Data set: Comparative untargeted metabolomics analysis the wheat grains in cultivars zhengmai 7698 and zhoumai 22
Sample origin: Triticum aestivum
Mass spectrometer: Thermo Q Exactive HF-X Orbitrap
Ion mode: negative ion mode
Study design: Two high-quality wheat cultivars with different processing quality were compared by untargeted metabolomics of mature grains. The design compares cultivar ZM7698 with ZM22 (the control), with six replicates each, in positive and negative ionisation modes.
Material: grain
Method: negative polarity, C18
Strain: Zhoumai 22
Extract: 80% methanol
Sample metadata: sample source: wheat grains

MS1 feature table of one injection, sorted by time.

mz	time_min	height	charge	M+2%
1277.464	1.36	3.9e6	-	-
836.282	1.36	3.2e6	-	-
541.087	1.36	3.2e6	-	-
378.945	1.36	2.6e6	-	-
134.787	1.36	2.2e6	-	-
407.096	1.36	2.2e6	-	-
279.039	1.36	1.9e6	-	-
379.215	1.36	1.8e6	-	-
190.071	1.36	1.5e6	-	-
477.147	1.36	5.4e6	-	-
661.206	1.36	5.3e6	-	-
579.178	1.36	3.0e6	-	-
691.185	1.36	2.7e6	-	-
376.706	1.36	2.6e6	-	-
741.230	1.36	2.5e6	-	-
134.784	1.36	2.5e6	-	-
1188.351	1.36	2.3e6	-	-
132.933	1.36	2.2e6	-	-
540.904	1.36	2.1e6	-	-
398.130	1.36	2.0e6	-	-
812.267	1.36	1.9e6	-	-
133.093	1.36	1.8e6	-	-
743.246	1.36	1.8e6	-	-
213.017	1.36	1.6e6	-	-
133.008	1.37	8.7e6	-	-
521.172	1.37	8.0e6	1	-
119.034	1.37	5.1e6	-	-
589.162	1.37	5.0e6	-	-
806.271	1.37	4.4e6	-	-
539.382	1.37	3.7e6	-	-
189.087	1.37	3.4e6	-	-
533.172	1.37	3.1e6	-	-
203.103	1.37	3.0e6	-	-
144.029	1.37	2.7e6	-	-
386.973	1.37	2.7e6	-	-
131.034	1.37	2.7e6	-	-
831.263	1.37	2.4e6	-	-
357.086	1.37	2.2e6	-	-
372.094	1.37	2.2e6	-	-
539.908	1.37	1.8e6	-	-
727.216	1.37	1.7e6	-	-
281.088	1.38	9.1e6	-	-
307.080	1.38	8.4e6	-	-
503.127	1.38	7.3e6	-	-
323.029	1.38	7.1e6	-	-
221.030	1.38	6.6e6	-	-
221.547	1.38	6.1e6	-	-
865.242	1.38	5.3e6	-	-
193.071	1.38	4.8e6	-	-
195.033	1.38	3.7e6	-	-
1027.297	1.38	3.6e6	-	-
485.151	1.38	3.6e6	-	-
565.162	1.38	2.6e6	-	-
116.034	1.38	2.5e6	-	-
647.203	1.38	2.5e6	-	-
644.218	1.38	2.3e6	-	-
676.186	1.38	2.1e6	-	-
707.273	1.38	2.1e6	-	-
489.146	1.38	1.9e6	-	-
158.045	1.38	1.8e6	-	-
152.985	1.38	1.6e6	-	-
765.194	1.38	1.6e6	-	-
729.232	1.39	9.8e6	1	-
327.093	1.39	8.1e6	-	-
740.248	1.39	6.4e6	-	-
188.056	1.39	6.1e6	-	-
340.992	1.39	5.5e6	-	-
1129.368	1.39	5.3e6	-	-
113.023	1.39	5.1e6	-	-
539.201	1.39	5.0e6	-	-
648.247	1.39	3.6e6	-	-
636.199	1.39	3.0e6	-	-
548.930	1.39	2.7e6	-	-
371.119	1.39	2.6e6	-	-
311.098	1.39	2.1e6	-	-
115.924	1.39	1.8e6	-	-
112.040	1.39	1.8e6	-	-
255.054	1.39	1.5e6	-	-
274.104	1.39	1.4e6	-	-
1151.373	1.40	8.0e6	-	-
1331.435	1.40	7.0e6	1	31
111.926	1.40	6.4e6	-	-
337.078	1.40	6.0e6	-	-
623.204	1.40	4.9e6	-	-
695.189	1.40	4.9e6	-	-
323.098	1.40	4.7e6	-	-
578.194	1.40	4.7e6	-	-
648.199	1.40	4.5e6	-	-
203.019	1.40	4.3e6	-	-
933.294	1.40	4.2e6	1	-
341.077	1.40	4.1e6	-	-
785.257	1.40	4.1e6	1	61
1187.347	1.40	3.7e6	-	-
111.928	1.40	3.7e6	-	-
637.217	1.40	3.2e6	-	-
1162.384	1.40	3.2e6	-	-
943.254	1.40	2.8e6	-	-
664.176	1.40	2.7e6	-	-
549.398	1.40	2.4e6	-	-
875.287	1.40	2.3e6	-	-
341.155	1.40	2.2e6	-	-
539.230	1.40	2.2e6	-	-
290.088	1.40	2.2e6	-	-
967.318	1.40	2.2e6	-	-
117.018	1.40	2.2e6	-	-
341.056	1.40	2.1e6	-	-
539.034	1.40	2.1e6	-	-
1322.437	1.40	2.1e6	-	-
125.023	1.40	2.1e6	-	-
166.017	1.40	2.0e6	-	-
666.249	1.40	2.0e6	-	-
125.790	1.40	1.9e6	-	-
115.926	1.40	1.7e6	-	-
129.932	1.40	1.7e6	-	-
605.193	1.41	9.1e6	1	-
297.083	1.41	9.0e6	-	-
882.259	1.41	8.4e6	-	-
341.133	1.41	8.0e6	-	-
720.205	1.41	7.8e6	-	-
850.226	1.41	7.0e6	-	-
607.172	1.41	6.8e6	-	-
461.151	1.41	6.8e6	-	-
645.189	1.41	6.4e6	1	-
1025.296	1.41	6.4e6	1	-
272.089	1.41	5.9e6	-	-
810.246	1.41	5.4e6	1	-
447.136	1.41	5.0e6	-	-
688.171	1.41	3.8e6	-	-
217.035	1.41	3.3e6	-	-
411.060	1.41	2.7e6	-	-
728.211	1.41	2.6e6	-	-
693.257	1.41	2.3e6	-	-
235.046	1.41	2.3e6	-	-
331.067	1.41	2.2e6	-	-
269.077	1.41	2.1e6	-	-
218.067	1.41	2.0e6	-	-
125.793	1.41	1.8e6	-	-
695.221	1.41	1.7e6	-	-
671.205	1.42	9.3e6	1	-
445.120	1.42	6.6e6	-	-
639.192	1.42	6.6e6	-	-
471.136	1.42	6.3e6	1	-
873.273	1.42	4.7e6	1	-
502.954	1.42	4.7e6	-	-
145.013	1.42	4.6e6	-	-
561.168	1.42	4.4e6	-	-
204.087	1.42	3.8e6	-	-
1035.325	1.42	3.6e6	-	-
159.029	1.42	3.5e6	-	-
693.210	1.42	3.4e6	-	-
1130.370	1.42	3.1e6	-	-
223.028	1.42	2.9e6	-	-
112.037	1.42	2.6e6	-	-
163.024	1.42	2.5e6	-	-
341.147	1.42	2.5e6	-	-
308.072	1.42	2.4e6	-	-
499.171	1.42	2.4e6	-	-
829.274	1.42	2.1e6	-	-
211.071	1.42	1.8e6	-	-
1197.377	1.42	1.8e6	-	-
545.220	1.42	1.8e6	-	-
345.049	1.42	1.7e6	-	-
144.066	1.42	1.4e6	-	-
130.022	1.42	1.4e6	-	-
172.061	1.42	1.3e6	-	-
615.154	1.43	5.6e6	-	-
655.209	1.43	5.1e6	-	-
230.067	1.43	3.5e6	-	-
884.257	1.43	3.2e6	-	-
794.257	1.43	2.7e6	-	-
187.024	1.43	2.3e6	-	-
662.211	1.43	2.2e6	-	-
519.157	1.43	2.1e6	-	-
1367.418	1.43	1.8e6	-	-
633.184	1.43	1.5e6	-	-
132.984	1.44	8.4e6	-	-
635.216	1.44	7.9e6	-	-
221.550	1.44	5.3e6	-	-
1313.425	1.44	4.6e6	1	-
144.044	1.44	4.3e6	-	-
160.061	1.44	2.6e6	-	-
991.325	1.44	2.3e6	-	-
1475.477	1.44	2.2e6	-	-
175.024	1.44	2.1e6	-	-
851.228	1.44	2.1e6	-	-
163.060	1.44	1.9e6	-	-
530.173	1.44	1.7e6	-	-
1153.379	1.44	1.7e6	-	-
133.019	1.45	8.2e6	-	-
133.040	1.45	7.9e6	-	-
503.118	1.45	7.4e6	-	-
133.007	1.45	7.0e6	-	-
828.271	1.45	6.7e6	-	-
503.218	1.45	5.1e6	-	-
133.005	1.45	4.9e6	-	-
191.032	1.45	4.5e6	-	-
119.034	1.45	4.4e6	-	-
503.361	1.45	4.2e6	-	-
285.065	1.45	4.0e6	-	-
539.063	1.45	3.4e6	-	-
486.147	1.45	3.4e6	-	-
300.989	1.45	3.4e6	-	-
503.094	1.45	3.2e6	-	-
387.251	1.45	2.4e6	-	-
133.031	1.45	1.8e6	-	-
643.173	1.45	1.4e6	-	-
274.093	1.45	1.4e6	-	-
474.147	1.45	1.4e6	-	-
653.216	1.46	5.2e6	-	-
134.046	1.46	4.4e6	-	-
130.050	1.46	2.6e6	-	-
737.236	1.46	2.5e6	-	-
1011.340	1.46	2.2e6	-	-
825.253	1.46	2.0e6	-	-
313.114	1.46	2.0e6	-	-
296.107	1.46	1.4e6	-	-
990.323	1.47	5.7e6	-	-
309.112	1.47	4.5e6	-	-
503.379	1.47	3.4e6	-	-
799.274	1.47	2.8e6	-	-
417.125	1.47	2.6e6	-	-
190.971	1.47	2.5e6	-	-
605.158	1.47	2.5e6	-	-
1308.400	1.47	2.1e6	-	-
668.223	1.47	2.1e6	-	-
611.145	1.47	1.9e6	-	-
664.231	1.47	1.6e6	-	-
197.045	1.47	1.6e6	-	-
1087.296	1.47	1.6e6	-	-
753.227	1.47	1.4e6	-	-
1267.357	1.47	1.4e6	-	-
132.986	1.48	6.4e6	-	-
491.162	1.48	6.3e6	-	-
241.035	1.48	4.7e6	-	-
221.554	1.48	4.0e6	-	-
528.157	1.48	3.8e6	-	-
885.259	1.48	2.4e6	-	-
1227.375	1.48	2.0e6	-	-
801.246	1.48	1.9e6	-	-
522.179	1.48	1.8e6	-	-
748.100	1.48	1.7e6	-	-
1065.824	1.48	1.6e6	-	-
894.262	1.49	5.1e6	1	-
1152.375	1.49	4.0e6	-	-
723.174	1.49	2.6e6	-	-
976.290	1.49	2.6e6	-	-
153.055	1.49	2.0e6	-	-
654.219	1.49	1.7e6	-	-
633.128	1.49	1.6e6	-	-
1227.874	1.49	1.4e6	-	-
1389.930	1.49	1.4e6	-	-
142.050	1.50	7.4e6	-	-
764.193	1.50	4.7e6	-	-
813.236	1.50	3.9e6	-	-
133.025	1.50	3.1e6	-	-
1137.343	1.50	2.8e6	1	-
503.244	1.50	2.0e6	-	-
1308.901	1.50	1.9e6	-	-
1309.398	1.50	1.5e6	-	-
1105.307	1.51	6.0e6	1	-
1056.314	1.51	5.1e6	2	-
925.243	1.51	2.3e6	-	-
804.230	1.51	2.0e6	2	-
503.230	1.51	1.6e6	-	-
690.210	1.52	4.9e6	1	-
781.202	1.52	1.8e6	-	-
898.190	1.52	1.5e6	1	-
1057.316	1.53	2.3e6	2	-
586.048	1.53	1.5e6	-	-
577.162	1.53	1.4e6	-	-
975.289	1.54	5.3e6	2	-
894.764	1.54	3.2e6	-	-
133.001	1.54	2.2e6	-	-
814.237	1.54	1.4e6	-	-
597.097	1.54	1.3e6	-	-
431.141	1.55	7.4e6	1	-
133.042	1.55	4.9e6	-	-
607.127	1.55	2.6e6	-	-
561.121	1.55	2.1e6	-	-
1127.283	1.55	1.7e6	-	-
549.128	1.55	1.6e6	-	-
555.118	1.55	1.5e6	-	-
593.194	1.56	5.2e6	1	-
119.034	1.56	2.8e6	-	-
354.061	1.56	2.7e6	-	-
717.171	1.56	2.6e6	-	-
383.119	1.56	2.1e6	-	-
440.078	1.56	2.1e6	-	-
965.230	1.56	1.6e6	-	-
133.049	1.56	1.5e6	-	-
832.229	1.56	1.5e6	-	-
513.086	1.56	1.4e6	-	-
497.113	1.58	7.1e6	1	-
133.008	1.58	6.5e6	-	-
133.020	1.58	5.4e6	-	-
675.138	1.58	2.3e6	1	-
116.070	1.58	2.1e6	-	-
1163.333	1.59	2.3e6	-	-
133.027	1.59	1.9e6	-	-
572.153	1.59	1.6e6	-	-
691.102	1.59	1.3e6	-	-
111.008	1.62	5.7e6	-	-
455.102	1.62	4.6e6	-	-
821.219	1.62	2.9e6	1	-
409.096	1.62	2.8e6	-	-
913.266	1.62	2.3e6	-	-
867.260	1.62	1.7e6	-	-
617.155	1.63	9.5e6	1	-
571.150	1.63	7.8e6	-	-
1029.312	1.63	3.1e6	1	-
525.144	1.63	2.4e6	1	-
341.222	1.63	1.8e6	-	-
549.207	1.63	1.6e6	-	-
1075.318	1.63	1.6e6	1	-
587.115	1.64	1.3e6	-	-
141.018	1.65	1.8e6	-	-
733.203	1.65	1.3e6	-	-
133.040	1.68	3.5e6	-	-
132.933	1.68	1.7e6	-	-
133.094	1.68	1.3e6	-	-
252.973	1.68	1.3e6	-	-
133.000	1.69	2.9e6	-	-
252.964	1.71	6.4e6	1	-
133.008	1.72	5.9e6	-	-
347.023	1.73	2.5e6	1	-
201.001	1.74	4.3e6	-	-
216.966	1.74	2.5e6	-	-
311.000	1.74	2.1e6	-	-
232.939	1.74	1.6e6	-	-
222.983	1.76	2.4e6	-	-
144.991	1.77	1.6e6	-	-
818.263	1.77	1.3e6	2	-
623.114	1.77	1.3e6	1	-
117.018	1.78	5.3e6	-	-
605.194	1.78	4.9e6	1	7
850.225	1.79	1.6e6	1	-
141.018	1.81	1.9e6	-	-
150.041	1.82	1.5e6	-	-
641.156	1.83	1.7e6	1	-
111.008	1.84	4.3e6	-	-
134.046	1.85	4.4e6	-	-
337.078	1.87	4.1e6	1	-
145.013	1.87	3.6e6	1	-
701.192	1.88	6.5e6	1	30
763.186	1.88	5.3e6	1	9
779.209	1.88	2.1e6	1	-
362.051	1.88	1.6e6	1	-
687.197	1.88	1.6e6	1	-
128.034	1.89	7.2e6	-	-
603.178	1.89	5.8e6	1	-
781.227	1.89	3.2e6	1	-
733.203	1.89	2.8e6	1	7
783.242	1.89	1.4e6	1	-
457.120	1.90	2.4e6	1	-
509.199	1.90	1.9e6	1	-
445.183	1.90	1.6e6	1	-
158.045	1.91	3.1e6	-	-
122.024	1.91	2.3e6	-	-
128.958	1.91	2.2e6	-	-
540.054	1.91	1.5e6	1	-
188.056	1.92	8.5e6	1	-
144.077	1.92	6.0e6	1	5
244.962	1.92	1.3e6	-	-
182.991	1.94	5.3e6	1	-
205.035	1.95	8.5e6	1	-
252.997	1.95	1.8e6	-	-
218.067	1.95	1.6e6	-	-
191.027	1.95	1.4e6	-	-
827.269	1.96	3.7e6	1	11
167.020	2.00	1.9e6	-	-
426.024	2.00	1.6e6	-	-
272.089	2.01	8.5e6	1	-
159.029	2.01	3.9e6	1	-
288.066	2.01	1.4e6	-	-
404.044	2.02	2.4e6	1	-
344.032	2.02	1.8e6	-	-
359.996	2.02	1.4e6	-	-
520.086	2.05	1.6e6	1	-
191.003	2.06	1.6e6	-	-
133.050	2.08	3.1e6	1	-
203.019	2.11	8.9e6	1	-
148.043	2.12	2.0e6	-	-
249.055	2.12	1.8e6	1	-
225.002	2.12	1.3e6	-	-
357.086	2.17	1.6e6	1	-
331.028	2.18	1.3e6	-	-
112.011	2.21	2.3e6	1	-
141.018	2.21	1.6e6	-	-
280.989	2.22	5.1e6	-	-
310.969	2.22	3.0e6	1	34
274.972	2.22	2.2e6	1	-
232.988	2.22	1.6e6	-	-
204.087	2.23	5.9e6	1	-
213.001	2.24	5.7e6	-	-
248.978	2.24	1.3e6	-	-
427.011	2.24	6.4e6	1	4
259.007	2.24	4.3e6	1	-
234.984	2.24	1.9e6	-	-
435.958	2.25	2.1e6	1	-
235.046	2.25	1.5e6	-	-
